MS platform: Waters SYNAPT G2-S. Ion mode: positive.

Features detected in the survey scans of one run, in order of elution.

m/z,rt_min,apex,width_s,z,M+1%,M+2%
776.626,11.05,4.9e2,29,-,-,-
414.269,11.05,4.7e2,17,-,-,-
799.678,11.05,4.4e2,41,-,-,-
918.692,11.05,4.3e2,6,-,-,-
839.656,11.05,4.1e2,15,-,-,-
551.503,11.05,3.8e2,40,-,-,-
796.614,11.07,3.0e3,6,1,39,-
627.425,11.07,6.4e2,14,-,-,-
354.284,11.07,5.5e2,45,-,-,-
195.122,11.07,4.3e2,10,-,-,-
891.672,11.07,3.9e2,18,-,-,-
898.767,11.09,6.5e2,10,1,47,-
469.328,11.10,4.0e3,17,-,-,-
485.302,11.10,3.8e3,20,-,-,-
758.221,11.10,1.5e3,22,1,66,65
782.592,11.10,8.5e2,3,-,-,-
539.368,11.10,4.4e2,8,-,-,-
903.729,11.10,4.3e2,10,-,-,-
703.548,11.12,8.5e2,17,1,39,-
915.668,11.12,5.6e2,19,-,-,-
870.660,11.12,5.2e2,15,-,-,-
803.640,11.12,4.7e2,11,-,-,-
144.983,11.12,3.9e2,73,-,-,-
745.594,11.12,3.8e2,23,-,-,-
215.126,11.14,5.0e2,11,-,-,-
255.065,11.14,4.8e2,43,-,-,-
792.599,11.14,4.7e2,9,-,-,-
820.747,11.14,3.9e2,7,-,-,-
705.495,11.14,3.9e2,16,-,-,-
813.598,11.15,6.0e2,10,-,-,-
481.473,11.15,4.8e2,8,-,-,-
217.105,11.15,4.3e2,46,-,-,-
752.588,11.17,3.0e3,4,1,51,-
470.331,11.17,1.5e3,15,-,-,-
719.522,11.17,1.2e3,29,1,53,-
542.565,11.17,8.8e2,6,-,-,-
522.598,11.17,7.9e2,46,-,-,-
820.648,11.17,5.3e2,16,-,-,-
788.628,11.17,3.8e2,6,-,-,-
486.305,11.19,1.4e3,14,-,-,-
815.650,11.19,8.5e2,27,-,-,-
487.302,11.19,5.2e2,21,-,-,-
682.515,11.19,5.1e2,6,-,-,-
864.683,11.19,4.3e2,8,-,-,-
577.430,11.19,4.2e2,6,-,-,-
273.167,11.19,3.9e2,33,-,-,-
447.346,11.21,6.8e2,15,-,-,-
761.218,11.21,4.2e2,19,-,-,-
339.053,11.22,5.8e2,26,-,-,-
789.629,11.22,4.0e2,17,-,-,-
575.490,11.24,3.8e2,13,-,-,-
559.516,11.26,6.8e2,8,-,-,-
698.592,11.26,6.0e2,33,-,-,-
691.492,11.26,5.9e2,20,-,-,-
708.561,11.27,3.2e3,5,1,43,-
448.376,11.27,1.5e3,5,1,29,-
794.714,11.27,5.8e2,5,-,-,-
537.394,11.27,4.8e2,10,-,-,-
704.547,11.27,4.4e2,25,-,-,-
665.384,11.27,4.3e2,12,-,-,-
721.516,11.27,4.3e2,10,-,-,-
856.722,11.27,3.9e2,6,-,-,-
489.287,11.29,8.0e2,21,-,-,-
580.513,11.29,7.8e2,6,-,-,-
537.532,11.29,4.4e2,8,-,-,-
717.562,11.29,4.3e2,46,-,-,-
729.560,11.29,4.0e2,10,1,69,-
803.650,11.32,7.2e2,37,-,-,-
553.369,11.32,6.4e2,8,-,-,-
728.601,11.32,5.4e2,20,-,-,-
335.167,11.32,4.9e2,15,-,-,-
825.688,11.32,4.4e2,12,-,-,-
724.605,11.32,4.4e2,23,-,-,-
843.679,11.32,4.3e2,40,-,-,-
727.547,11.32,4.1e2,14,-,-,-
761.569,11.34,5.3e2,31,-,-,-
532.469,11.34,4.0e2,6,-,-,-
694.543,11.35,7.7e2,26,-,-,-
789.630,11.35,4.9e2,21,-,-,-
746.544,11.35,4.7e2,11,-,-,-
1008.785,11.35,4.2e2,6,-,-,-
693.529,11.37,2.2e3,12,2,92,-
365.139,11.37,4.8e2,4,-,-,-
829.679,11.37,4.0e2,15,-,-,-
816.656,11.37,4.0e2,13,-,-,-
593.417,11.39,7.0e3,8,1,38,21
577.443,11.39,4.5e3,8,1,33,6
572.488,11.39,3.4e3,7,1,38,-
664.534,11.39,1.9e3,5,1,34,-
383.315,11.39,1.8e3,9,1,19,-
578.658,11.39,9.0e2,20,-,-,-
826.628,11.39,8.5e2,17,-,-,-
607.469,11.39,4.4e2,20,-,-,-
675.515,11.39,4.1e2,35,-,-,-
418.264,11.39,3.8e2,16,-,-,-
550.343,11.41,6.9e2,120,-,-,-
606.473,11.41,6.2e2,12,-,-,-
600.519,11.41,5.4e2,15,-,-,-
570.458,11.41,4.4e2,63,-,-,-
914.678,11.41,4.1e2,62,-,-,-
